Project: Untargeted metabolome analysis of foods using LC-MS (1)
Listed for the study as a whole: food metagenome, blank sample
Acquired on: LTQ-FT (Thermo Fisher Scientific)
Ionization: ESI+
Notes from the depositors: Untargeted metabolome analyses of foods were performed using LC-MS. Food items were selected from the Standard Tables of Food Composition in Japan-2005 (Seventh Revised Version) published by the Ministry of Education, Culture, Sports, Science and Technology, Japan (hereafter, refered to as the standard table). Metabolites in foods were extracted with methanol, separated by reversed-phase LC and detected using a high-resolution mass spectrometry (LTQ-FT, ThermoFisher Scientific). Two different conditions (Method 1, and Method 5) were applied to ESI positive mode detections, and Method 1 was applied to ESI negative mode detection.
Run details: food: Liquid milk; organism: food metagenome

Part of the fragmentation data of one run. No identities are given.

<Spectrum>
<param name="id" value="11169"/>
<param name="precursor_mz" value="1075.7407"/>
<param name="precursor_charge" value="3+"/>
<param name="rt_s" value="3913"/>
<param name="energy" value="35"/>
<mz>1856.2281 1867.8942 1884.5883 1937.1165 1941.2605 1962.8422 1965.8629 1966.8899 1968.7491 1970.5565 1974.3507 1977.2455 1981.8876 1982.6051 1984.6117 1991.9022 1992.8339 1999.0740</mz>
<int>7 9 55 100 13 13 9 12 7 16 16 9 13 21 41 48 13 14</int>
</Spectrum>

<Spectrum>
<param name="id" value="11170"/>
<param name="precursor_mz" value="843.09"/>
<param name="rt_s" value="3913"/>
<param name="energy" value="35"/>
<mz>474.1874 511.9733 762.7128 799.6948 825.4261</mz>
<int>24 82 100 58 22</int>
</Spectrum>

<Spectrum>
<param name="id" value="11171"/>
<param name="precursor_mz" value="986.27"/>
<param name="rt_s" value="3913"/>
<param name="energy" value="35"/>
<mz>523.5901 617.4781 724.9793 743.0973 754.7484 789.6202 811.0011 899.7268 900.6523 936.9059 942.5942 943.7449 957.1406 965.6423 966.4904 967.9645 968.8113 969.4266</mz>
<int>16 14 43 17 15 15 13 16 34 20 31 24 77 100 37 39 42 45</int>
</Spectrum>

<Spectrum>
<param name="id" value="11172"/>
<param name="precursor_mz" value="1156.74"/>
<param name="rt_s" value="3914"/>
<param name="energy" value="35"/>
<mz>607.7039 1011.0132</mz>
<int>100 14</int>
</Spectrum>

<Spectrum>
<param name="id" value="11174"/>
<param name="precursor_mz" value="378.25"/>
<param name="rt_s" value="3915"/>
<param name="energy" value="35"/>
<mz>109.0993 125.0596 140.9936 146.9615 167.9590 185.1876 187.2202 197.9705 206.2478 275.3016 279.3283 284.0517 291.2337 329.2315 337.1055 342.6782 360.0016 361.0661</mz>
<int>17 7 7 13 9 13 10 11 7 12 7 9 14 14 11 53 76 100</int>
</Spectrum>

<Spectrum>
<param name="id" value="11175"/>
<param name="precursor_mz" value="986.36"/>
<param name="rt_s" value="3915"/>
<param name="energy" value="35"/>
<mz>433.3143 563.1750 712.6612 719.8628 725.6151 754.0348 771.2642 792.6206 899.5597 900.7111 938.1355 940.5073 941.3831 942.5791 967.5875 969.9087 972.6917 973.7445</mz>
<int>19 5 13 10 65 6 16 52 13 64 29 7 6 8 26 100 13 13</int>
</Spectrum>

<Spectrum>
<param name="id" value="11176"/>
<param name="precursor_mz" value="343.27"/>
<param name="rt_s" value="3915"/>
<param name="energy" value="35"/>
<mz>152.9166 325.2544</mz>
<int>2 100</int>
</Spectrum>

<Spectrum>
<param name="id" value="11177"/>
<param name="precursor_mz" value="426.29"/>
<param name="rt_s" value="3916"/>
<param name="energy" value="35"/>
<mz>281.3515 312.0053 323.3926 379.2412 380.1713 385.0097 385.9280 390.0674 391.2019 408.2892 409.2015</mz>
<int>15 15 10 4 6 33 11 16 15 100 9</int>
</Spectrum>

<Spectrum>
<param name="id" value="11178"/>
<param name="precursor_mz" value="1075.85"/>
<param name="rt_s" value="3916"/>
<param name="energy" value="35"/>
<mz>442.4176 489.0798 673.5283 825.9617 863.7157 937.4672 971.6707</mz>
<int>10 9 13 100 15 28 26</int>
</Spectrum>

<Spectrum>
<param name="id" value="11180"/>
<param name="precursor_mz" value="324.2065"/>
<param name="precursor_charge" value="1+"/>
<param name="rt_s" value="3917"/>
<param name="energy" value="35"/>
<mz>268.1618</mz>
<int>100</int>
</Spectrum>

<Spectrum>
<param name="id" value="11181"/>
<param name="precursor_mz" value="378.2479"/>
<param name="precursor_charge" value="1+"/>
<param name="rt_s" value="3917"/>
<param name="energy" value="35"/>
<mz>112.9634 116.9615 144.9253 161.1697 185.1979 201.0931 248.0374 283.3552 288.2151 293.1583 324.9682 328.7599 337.0759 341.4073 342.9069 359.3927 360.3427 361.2299</mz>
<int>18 9 17 13 10 12 10 11 9 10 12 10 13 11 37 12 100 31</int>
</Spectrum>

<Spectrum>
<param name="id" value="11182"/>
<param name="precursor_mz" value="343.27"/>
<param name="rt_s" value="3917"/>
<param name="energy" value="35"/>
<mz>212.8686 325.2442</mz>
<int>3 100</int>
</Spectrum>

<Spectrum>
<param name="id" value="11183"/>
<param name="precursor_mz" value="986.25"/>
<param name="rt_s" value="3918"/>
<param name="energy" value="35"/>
<mz>324.3536 441.2829 590.1235 626.3905 647.8199 683.2150 739.3794 774.2467 882.2726 921.5006 938.0393 956.9473 958.3961 959.1931 969.1925 971.1390</mz>
<int>7 4 24 22 16 4 12 8 4 41 41 56 31 28 3 100</int>
</Spectrum>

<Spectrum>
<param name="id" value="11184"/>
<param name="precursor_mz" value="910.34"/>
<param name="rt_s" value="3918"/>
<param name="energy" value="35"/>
<mz>248.8518 438.4044 593.3809 624.3845 689.4737 841.0210 867.8299 873.6564 877.4927 882.5958 890.0829 892.7116</mz>
<int>18 20 4 20 6 14 64 45 100 18 4 7</int>
</Spectrum>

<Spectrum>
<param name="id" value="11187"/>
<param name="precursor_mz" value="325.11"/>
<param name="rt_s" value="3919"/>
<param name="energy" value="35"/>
<mz>162.8186 165.0033 212.9059 217.1253 229.0091 258.9033 268.1245 269.1826 288.9011 307.1573</mz>
<int>8 3 2 3 2 2 100 78 17 25</int>
</Spectrum>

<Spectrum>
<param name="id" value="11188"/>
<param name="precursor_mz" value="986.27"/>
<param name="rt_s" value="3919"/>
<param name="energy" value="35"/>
<mz>423.1909 549.3113 553.5159 682.6022 703.2062 742.0775 744.5587 754.0848 897.6757 925.0148 949.7758 968.2346 969.2469 970.0157</mz>
<int>10 14 4 14 4 15 7 15 31 4 5 32 70 100</int>
</Spectrum>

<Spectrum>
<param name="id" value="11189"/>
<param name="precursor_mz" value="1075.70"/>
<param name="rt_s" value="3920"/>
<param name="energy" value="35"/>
<mz>952.1100 994.5226 1057.8639</mz>
<int>55 100 71</int>
</Spectrum>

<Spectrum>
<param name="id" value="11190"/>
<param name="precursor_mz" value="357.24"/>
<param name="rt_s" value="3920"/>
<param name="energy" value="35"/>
<mz>244.9755 321.2889 339.2023</mz>
<int>2 17 100</int>
</Spectrum>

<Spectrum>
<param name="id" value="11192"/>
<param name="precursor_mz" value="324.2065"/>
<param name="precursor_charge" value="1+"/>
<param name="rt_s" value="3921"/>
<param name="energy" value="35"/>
<mz>268.1086</mz>
<int>100</int>
</Spectrum>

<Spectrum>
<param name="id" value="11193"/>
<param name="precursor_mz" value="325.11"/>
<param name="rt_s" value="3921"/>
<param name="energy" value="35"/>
<mz>212.1707 268.1241 269.1680 271.0673 288.9625 307.1639</mz>
<int>5 100 56 3 13 11</int>
</Spectrum>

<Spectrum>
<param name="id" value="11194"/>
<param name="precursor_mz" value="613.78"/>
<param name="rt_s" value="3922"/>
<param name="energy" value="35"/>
<mz>332.2681 362.9643 450.4256 451.7189 469.0681 470.1513 483.4138 485.1901 512.7241 523.9351 526.3610 559.0376 583.4787 595.2411 596.7960</mz>
<int>17 16 42 13 54 24 28 14 10 14 28 14 15 100 8</int>
</Spectrum>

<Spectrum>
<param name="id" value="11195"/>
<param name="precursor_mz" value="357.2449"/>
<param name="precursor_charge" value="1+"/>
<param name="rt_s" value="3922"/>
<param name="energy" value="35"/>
<mz>245.1823 321.1503 339.2501</mz>
<int>2 9 100</int>
</Spectrum>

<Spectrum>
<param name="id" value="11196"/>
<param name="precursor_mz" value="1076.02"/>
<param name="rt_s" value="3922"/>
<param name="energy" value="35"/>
<mz>731.1719 802.1841 897.2017 913.4437 986.0557 1021.4167 1022.1630 1023.4714 1054.7715 1059.3638</mz>
<int>16 13 27 14 16 51 9 7 100 7</int>
</Spectrum>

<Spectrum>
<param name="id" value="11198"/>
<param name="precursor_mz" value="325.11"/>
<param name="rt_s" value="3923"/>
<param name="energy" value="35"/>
<mz>144.8375 162.9262 241.1175 251.2912 260.9484 268.1059 269.2441 289.0866 307.3488</mz>
<int>3 2 3 2 2 100 80 17 19</int>
</Spectrum>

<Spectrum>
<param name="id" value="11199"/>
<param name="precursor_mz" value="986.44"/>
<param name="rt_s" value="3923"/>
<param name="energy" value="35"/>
<mz>309.1505 432.9514 530.9673 616.3553 639.3871 653.4801 682.4014 711.0477 719.5444 742.3265 743.2819 789.2240 866.9761 899.4049 900.9373 963.0792 966.6230 968.2980</mz>
<int>10 36 27 42 14 22 34 7 11 7 24 22 62 9 12 100 24 71</int>
</Spectrum>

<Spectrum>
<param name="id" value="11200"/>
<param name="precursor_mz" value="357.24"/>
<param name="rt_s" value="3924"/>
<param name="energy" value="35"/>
<mz>245.2177 321.3219 339.2231</mz>
<int>3 9 100</int>
</Spectrum>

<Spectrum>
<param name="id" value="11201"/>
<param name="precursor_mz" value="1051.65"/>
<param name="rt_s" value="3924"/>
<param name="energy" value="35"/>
<mz>586.6902 1013.3882</mz>
<int>100 54</int>
</Spectrum>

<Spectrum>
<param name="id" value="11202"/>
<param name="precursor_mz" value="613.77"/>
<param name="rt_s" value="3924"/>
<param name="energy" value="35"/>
<mz>369.1268 473.1508 533.3812 555.6124 577.2408 595.3679 596.2723 609.9141</mz>
<int>12 21 100 9 31 88 32 34</int>
</Spectrum>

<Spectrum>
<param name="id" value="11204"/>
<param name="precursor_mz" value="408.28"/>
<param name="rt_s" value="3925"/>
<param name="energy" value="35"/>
<mz>168.9860 170.9434 227.2842 243.9884 289.0599 310.7875 322.9219 332.2452 337.0435 355.1056 358.4033 359.4207 364.1595 365.4468 371.9330 377.3970 390.3292 391.3067</mz>
<int>15 20 56 24 21 35 15 17 22 21 10 11 18 17 7 10 100 11</int>
</Spectrum>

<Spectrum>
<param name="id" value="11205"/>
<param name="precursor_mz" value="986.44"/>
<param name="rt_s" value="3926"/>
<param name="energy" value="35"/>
<mz>495.4777 503.3593 571.2171 653.2994 754.2903 755.2404 860.7423 871.5417 940.4789</mz>
<int>15 56 71 100 20 26 79 60 16</int>
</Spectrum>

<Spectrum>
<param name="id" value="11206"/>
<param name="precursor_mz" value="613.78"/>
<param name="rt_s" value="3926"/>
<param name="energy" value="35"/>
<mz>286.8915 340.9458 356.9876 385.2068 505.3594 522.5612 539.2842 568.2467 594.9229 596.0298</mz>
<int>21 25 31 46 25 23 67 33 73 100</int>
</Spectrum>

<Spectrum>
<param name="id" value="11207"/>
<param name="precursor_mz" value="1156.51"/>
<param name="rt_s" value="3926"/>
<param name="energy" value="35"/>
<mz>895.8995 1133.6594 1137.8608</mz>
<int>100 49 46</int>
</Spectrum>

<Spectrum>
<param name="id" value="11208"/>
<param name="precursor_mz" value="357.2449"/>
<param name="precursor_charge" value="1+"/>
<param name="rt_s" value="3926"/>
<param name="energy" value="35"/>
<mz>215.1328 218.8772 242.2870 264.9582 269.3351 310.1791 313.6927 323.2684 324.3112 340.6800 341.3235</mz>
<int>7 3 2 3 5 5 4 15 2 14 100</int>
</Spectrum>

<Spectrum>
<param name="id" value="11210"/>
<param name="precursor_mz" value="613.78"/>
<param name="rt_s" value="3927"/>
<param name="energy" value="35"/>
<mz>285.9313 317.7925 337.8754 356.7825 383.4532 446.2832 456.8386 479.0474 484.5252 486.3766 493.1359 511.3934 539.3295 541.4755 567.1825 592.3062 595.3220 596.8524</mz>
<int>27 29 19 58 55 67 24 19 21 25 43 30 100 19 18 65 41 61</int>
</Spectrum>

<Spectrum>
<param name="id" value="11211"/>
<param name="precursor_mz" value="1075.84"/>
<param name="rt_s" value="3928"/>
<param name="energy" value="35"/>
<mz>427.1374 582.8665 770.5122 817.6639 898.7728</mz>
<int>13 60 100 11 28</int>
</Spectrum>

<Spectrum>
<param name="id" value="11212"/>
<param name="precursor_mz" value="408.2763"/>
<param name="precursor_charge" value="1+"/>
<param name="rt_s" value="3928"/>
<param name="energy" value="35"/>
<mz>169.1469 194.9772 265.2528 285.7184 310.1367 323.2570 341.4070 343.4139 355.1244 359.3941 363.1931 364.9591 366.3071 371.9499 377.3632 390.3597 391.0719 391.8223</mz>
<int>21 17 49 16 13 17 54 16 76 59 29 26 13 47 22 100 33 23</int>
</Spectrum>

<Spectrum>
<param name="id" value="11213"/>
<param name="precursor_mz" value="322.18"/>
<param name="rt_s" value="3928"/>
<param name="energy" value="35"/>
<mz>108.9639 122.9077 186.1565 191.7984 219.1251 230.1769 260.2070 262.2269 276.9842 278.2490 279.2084 284.0657 304.1178 313.2302</mz>
<int>51 11 11 24 26 16 12 21 8 65 36 7 100 33</int>
</Spectrum>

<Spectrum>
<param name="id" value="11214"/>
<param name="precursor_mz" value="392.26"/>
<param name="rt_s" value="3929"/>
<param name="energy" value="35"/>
<mz>149.0695 167.0464 167.9560 232.9981 237.1336 249.1922 279.2418 279.9509 291.2491 292.2054 342.2655 343.3568 351.0527 357.1775 361.2172 373.8022 374.4537 375.2663</mz>
<int>100 43 22 25 8 26 16 10 15 23 13 49 8 37 33 13 50 11</int>
</Spectrum>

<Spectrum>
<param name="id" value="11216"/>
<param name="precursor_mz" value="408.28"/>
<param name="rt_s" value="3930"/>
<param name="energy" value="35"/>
<mz>204.1136 236.2057 286.9982 291.0424 311.0640 312.8507 318.2671 320.9766 322.8883 329.3809 336.0873 341.4200 359.2937 363.1385 372.4436 390.0011 390.7162 391.3268</mz>
<int>32 19 31 51 52 23 32 21 28 20 23 21 51 43 34 100 75 68</int>
</Spectrum>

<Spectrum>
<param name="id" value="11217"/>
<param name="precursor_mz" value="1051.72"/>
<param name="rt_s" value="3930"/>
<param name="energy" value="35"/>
<mz>868.7323 965.2432 973.0039 1039.5500 1041.6702</mz>
<int>11 47 27 100 25</int>
</Spectrum>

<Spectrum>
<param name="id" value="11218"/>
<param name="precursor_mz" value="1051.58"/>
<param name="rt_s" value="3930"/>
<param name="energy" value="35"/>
<mz>310.7936</mz>
<int>100</int>
</Spectrum>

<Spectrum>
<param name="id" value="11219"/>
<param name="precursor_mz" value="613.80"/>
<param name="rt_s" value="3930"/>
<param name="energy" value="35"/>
<mz>311.3182 487.4958 568.6157 583.7310 584.5967 595.2138 604.9005</mz>
<int>45 100 16 53 63 98 45</int>
</Spectrum>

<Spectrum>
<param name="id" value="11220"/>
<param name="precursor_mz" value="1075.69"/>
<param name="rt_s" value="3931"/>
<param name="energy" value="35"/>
<mz>371.3690 684.9222 878.9902 1012.9783</mz>
<int>27 32 20 100</int>
</Spectrum>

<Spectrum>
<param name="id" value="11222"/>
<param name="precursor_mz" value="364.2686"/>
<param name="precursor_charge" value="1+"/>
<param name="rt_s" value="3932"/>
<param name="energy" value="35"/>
<mz>113.0134 126.9748 185.1572 203.2019 259.0507 265.2037 273.8576 281.8535 285.9973 292.0458 295.1015 305.1776 314.9518 320.3610 328.9526 346.2629 347.2173 349.1552</mz>
<int>5 5 6 18 6 5 8 7 5 15 7 100 6 10 26 30 47 8</int>
</Spectrum>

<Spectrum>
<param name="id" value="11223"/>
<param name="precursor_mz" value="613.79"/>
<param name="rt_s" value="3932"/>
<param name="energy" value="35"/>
<mz>198.8181 246.7848 272.8333 276.2742 395.2543 411.7183 415.1580 443.2770 455.4831 477.1150 497.9945 514.8290 525.3699 529.1474 593.4202 595.7703 596.5963 605.2133</mz>
<int>48 58 48 59 20 18 22 13 11 17 11 18 25 19 12 31 100 53</int>
</Spectrum>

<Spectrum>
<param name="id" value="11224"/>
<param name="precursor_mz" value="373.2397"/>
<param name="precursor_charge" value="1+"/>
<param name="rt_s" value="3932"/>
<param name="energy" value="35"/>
<mz>125.0389 158.9504 215.1230 228.9905 239.0429 240.8731 242.9633 265.2709 278.8848 291.3013 319.2896 324.2614 326.8109 329.3262 337.3094 339.2537 355.2806 356.2182</mz>
<int>21 8 9 21 10 9 10 10 12 15 9 6 11 18 35 17 100 11</int>
</Spectrum>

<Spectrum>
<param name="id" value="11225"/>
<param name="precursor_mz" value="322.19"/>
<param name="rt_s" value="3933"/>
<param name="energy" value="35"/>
<mz>93.9433 97.8774 126.9182 131.0225 138.1021 162.9101 224.2237 229.1638 247.8727 257.0117 257.8992 266.3086 278.0221 279.1080 280.9694 287.3094 288.0278 304.0830</mz>
<int>3 5 11 4 4 4 4 7 13 7 7 8 8 6 22 7 8 100</int>
</Spectrum>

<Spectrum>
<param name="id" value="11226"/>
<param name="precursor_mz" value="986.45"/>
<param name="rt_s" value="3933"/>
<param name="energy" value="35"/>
<mz>607.5797 682.8713 781.5513 836.8983 875.4447 877.1680 898.6466 901.6488 906.1464 964.1626 968.0920</mz>
<int>58 100 17 19 17 14 11 64 41 82 87</int>
</Spectrum>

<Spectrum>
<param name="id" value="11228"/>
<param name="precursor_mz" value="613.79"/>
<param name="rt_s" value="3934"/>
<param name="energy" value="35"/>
<mz>244.1459 250.1200 251.2603 356.8377 381.3027 457.1925 493.3738 517.1349 540.2173 555.0772 558.6074 561.3715 567.1695 570.6248 595.4647 596.1200</mz>
<int>35 63 49 38 31 14 42 15 40 18 18 28 100 26 14 49</int>
</Spectrum>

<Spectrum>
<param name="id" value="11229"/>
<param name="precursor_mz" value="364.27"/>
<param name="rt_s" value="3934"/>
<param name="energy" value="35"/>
<mz>147.1441 151.0035 177.1821 203.1851 241.0797 245.2403 249.7418 277.1293 283.1422 295.2637 305.1261 310.9519 323.2531 328.2451 329.0194 345.2902 346.2178 347.1617</mz>
<int>14 6 6 24 8 7 6 11 8 10 72 15 7 9 26 8 52 100</int>
</Spectrum>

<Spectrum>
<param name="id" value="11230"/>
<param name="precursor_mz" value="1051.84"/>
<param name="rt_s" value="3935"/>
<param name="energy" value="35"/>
<mz>742.5339 921.3972</mz>
<int>10 100</int>
</Spectrum>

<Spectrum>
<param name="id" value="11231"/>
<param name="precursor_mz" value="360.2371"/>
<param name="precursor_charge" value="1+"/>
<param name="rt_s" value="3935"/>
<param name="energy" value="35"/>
<mz>121.1632 210.9864 219.1812 232.8797 234.9627 246.7895 249.0337 268.9094 272.2361 303.2604 307.3046 310.8022 324.8272 329.1125 342.3227 343.1525 352.1845</mz>
<int>11 8 10 44 6 24 18 22 12 6 6 36 15 15 100 62 33</int>
</Spectrum>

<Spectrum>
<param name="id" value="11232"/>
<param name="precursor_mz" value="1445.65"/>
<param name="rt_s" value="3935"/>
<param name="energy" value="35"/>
<mz>924.1439 1139.2288 1344.2706 1345.1213</mz>
<int>29 100 33 63</int>
</Spectrum>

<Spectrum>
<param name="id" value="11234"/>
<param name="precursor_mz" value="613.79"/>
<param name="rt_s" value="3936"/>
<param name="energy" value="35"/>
<mz>415.2720 460.2079 499.0331 517.0529 569.4743 595.4290</mz>
<int>38 16 54 20 40 100</int>
</Spectrum>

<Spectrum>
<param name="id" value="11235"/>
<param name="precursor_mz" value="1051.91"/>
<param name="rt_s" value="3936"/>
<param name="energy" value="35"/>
<mz>568.3613</mz>
<int>100</int>
</Spectrum>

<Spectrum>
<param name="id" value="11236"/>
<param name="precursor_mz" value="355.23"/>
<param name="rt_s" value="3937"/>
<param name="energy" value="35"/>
<mz>171.1672 175.2207 211.2119 237.2703 267.1780 269.2633 279.2230 281.2170 293.1326 309.1356 311.1809 313.8655 319.3890 337.2620</mz>
<int>3 2 2 3 2 2 2 5 4 2 3 16 8 100</int>
</Spectrum>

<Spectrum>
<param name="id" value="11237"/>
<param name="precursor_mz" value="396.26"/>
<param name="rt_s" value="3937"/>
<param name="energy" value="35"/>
<mz>147.1353 226.2108 266.1413 271.0209 299.2856 301.2461 302.3291 308.1668 318.9164 324.0778 324.8736 336.2471 350.3434 351.0281 361.1184 378.1678</mz>
<int>5 5 4 3 10 32 10 3 6 11 5 10 7 7 4 100</int>
</Spectrum>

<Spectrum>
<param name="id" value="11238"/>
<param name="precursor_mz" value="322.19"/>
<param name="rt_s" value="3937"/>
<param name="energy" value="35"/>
<mz>98.9832 113.1125 141.1515 162.9785 236.1470 244.2786 280.8596 304.0327</mz>
<int>41 38 32 29 41 27 100 74</int>
</Spectrum>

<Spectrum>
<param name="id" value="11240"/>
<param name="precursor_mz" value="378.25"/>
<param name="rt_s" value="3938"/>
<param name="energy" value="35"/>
<mz>113.9972 125.1521 139.0908 144.9356 151.0457 156.8952 163.0467 197.0254 207.0698 213.0140 261.9488 273.1555 277.7268 279.1740 325.2661 342.8715 359.6960 361.4205</mz>
<int>26 22 21 37 55 28 16 27 22 31 36 35 37 51 37 100 78 76</int>
</Spectrum>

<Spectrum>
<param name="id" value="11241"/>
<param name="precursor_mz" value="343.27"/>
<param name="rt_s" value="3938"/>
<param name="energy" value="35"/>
<mz>307.2318 325.2430</mz>
<int>3 100</int>
</Spectrum>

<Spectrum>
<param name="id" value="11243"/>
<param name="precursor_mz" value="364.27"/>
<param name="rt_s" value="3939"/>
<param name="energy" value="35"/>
<mz>139.1379 185.0487 192.0883 203.1127 251.2667 259.2531 275.2639 291.3445 295.2577 298.3280 305.1966 306.2292 311.8698 323.0443 328.8948 333.2117 346.2682 347.2497</mz>
<int>10 12 8 13 8 9 9 7 7 11 100 19 9 19 35 25 74 97</int>
</Spectrum>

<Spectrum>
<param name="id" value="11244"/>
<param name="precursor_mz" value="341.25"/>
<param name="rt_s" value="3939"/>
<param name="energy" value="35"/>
<mz>110.9822 121.0767 132.9274 142.9916 149.0306 189.2384 230.9421 241.2526 243.2420 264.9544 271.2970 287.2416 295.0307 305.0718 323.2875</mz>
<int>2 4 3 3 4 2 2 4 4 3 4 5 5 4 100</int>
</Spectrum>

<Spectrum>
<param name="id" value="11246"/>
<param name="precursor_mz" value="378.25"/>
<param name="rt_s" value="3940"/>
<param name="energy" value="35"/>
<mz>127.1108 131.0842 134.9549 137.1219 170.9770 191.0585 195.1790 244.8143 248.3006 266.2200 273.0520 280.2926 288.8803 290.2063 329.0966 342.8933 347.1871 360.1170</mz>
<int>9 10 18 11 9 16 11 9 9 11 10 8 11 18 46 94 13 100</int>
</Spectrum>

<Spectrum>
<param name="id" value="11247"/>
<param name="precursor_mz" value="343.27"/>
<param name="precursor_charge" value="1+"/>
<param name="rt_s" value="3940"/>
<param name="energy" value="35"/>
<mz>298.9330 307.8349 325.2239</mz>
<int>3 3 100</int>
</Spectrum>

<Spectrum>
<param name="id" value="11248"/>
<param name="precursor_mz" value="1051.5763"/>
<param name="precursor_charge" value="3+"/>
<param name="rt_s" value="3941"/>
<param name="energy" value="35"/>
<mz>1857.3715 1882.1698 1884.0370 1914.1522 1920.8248 1930.2299 1954.4124 1965.7455 1967.2062 1969.0267 1972.1838 1975.5233 1979.5570 1988.0129 1990.0339 1991.7592 1997.6593 1998.9613</mz>
<int>6 6 5 15 73 5 100 22 6 19 53 8 11 6 9 6 5 10</int>
</Spectrum>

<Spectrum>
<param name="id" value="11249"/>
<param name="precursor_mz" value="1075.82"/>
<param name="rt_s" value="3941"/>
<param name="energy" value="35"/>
<mz>340.0522 733.7136 806.1453 1005.2532</mz>
<int>62 25 29 100</int>
</Spectrum>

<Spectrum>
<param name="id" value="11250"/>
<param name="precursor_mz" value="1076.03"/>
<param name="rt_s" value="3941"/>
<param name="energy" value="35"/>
<mz>683.0155 731.5206 754.5630 843.3895 929.2637 963.0927 997.1531 1035.0181 1036.2866 1056.7396</mz>
<int>85 4 26 10 16 46 13 100 15 81</int>
</Spectrum>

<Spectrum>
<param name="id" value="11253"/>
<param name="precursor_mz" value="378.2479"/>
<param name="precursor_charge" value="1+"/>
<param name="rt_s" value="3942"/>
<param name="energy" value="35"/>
<mz>130.8378 144.9421 147.0585 151.1555 165.0351 167.0031 254.8194 278.3112 288.1512 295.0157 306.9941 324.8698 337.8332 342.9556 349.2598 360.1726 361.0590 369.0830</mz>
<int>10 17 22 10 9 9 9 14 11 11 13 30 15 100 9 56 98 30</int>
</Spectrum>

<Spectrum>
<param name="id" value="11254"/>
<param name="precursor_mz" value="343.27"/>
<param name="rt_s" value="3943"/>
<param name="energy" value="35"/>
<mz>325.2169</mz>
<int>100</int>
</Spectrum>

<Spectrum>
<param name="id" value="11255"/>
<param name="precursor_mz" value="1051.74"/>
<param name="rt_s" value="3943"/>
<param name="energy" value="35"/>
<mz>961.5887</mz>
<int>100</int>
</Spectrum>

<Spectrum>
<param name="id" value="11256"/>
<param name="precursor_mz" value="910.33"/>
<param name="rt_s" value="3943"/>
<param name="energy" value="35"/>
<mz>375.9866 440.8367 568.5035 665.3690 703.9633 754.8499 760.1505 761.0984 763.8389 779.4478 796.1716 848.1838 866.4187 868.8447 874.1969 893.0486 897.5119 898.2610</mz>
<int>10 22 21 12 7 20 42 24 19 19 100 8 13 28 12 16 58 8</int>
</Spectrum>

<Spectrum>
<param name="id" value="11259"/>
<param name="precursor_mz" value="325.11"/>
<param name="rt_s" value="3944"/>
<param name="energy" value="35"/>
<mz>162.9773 212.1651 213.2366 247.2443 268.1687 269.2607 288.9029 307.2362</mz>
<int>2 5 6 4 100 76 22 23</int>
</Spectrum>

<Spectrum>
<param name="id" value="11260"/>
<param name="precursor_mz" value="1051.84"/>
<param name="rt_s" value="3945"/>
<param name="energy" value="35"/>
<mz>308.7968 452.3096 490.7359 666.2850 804.1780</mz>
<int>10 36 100 14 97</int>
</Spectrum>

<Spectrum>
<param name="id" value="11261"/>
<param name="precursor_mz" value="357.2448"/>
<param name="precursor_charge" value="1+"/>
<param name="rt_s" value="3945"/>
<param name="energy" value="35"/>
<mz>263.2551 311.2720 316.0315 321.3029 339.2374</mz>
<int>2 2 3 5 100</int>
</Spectrum>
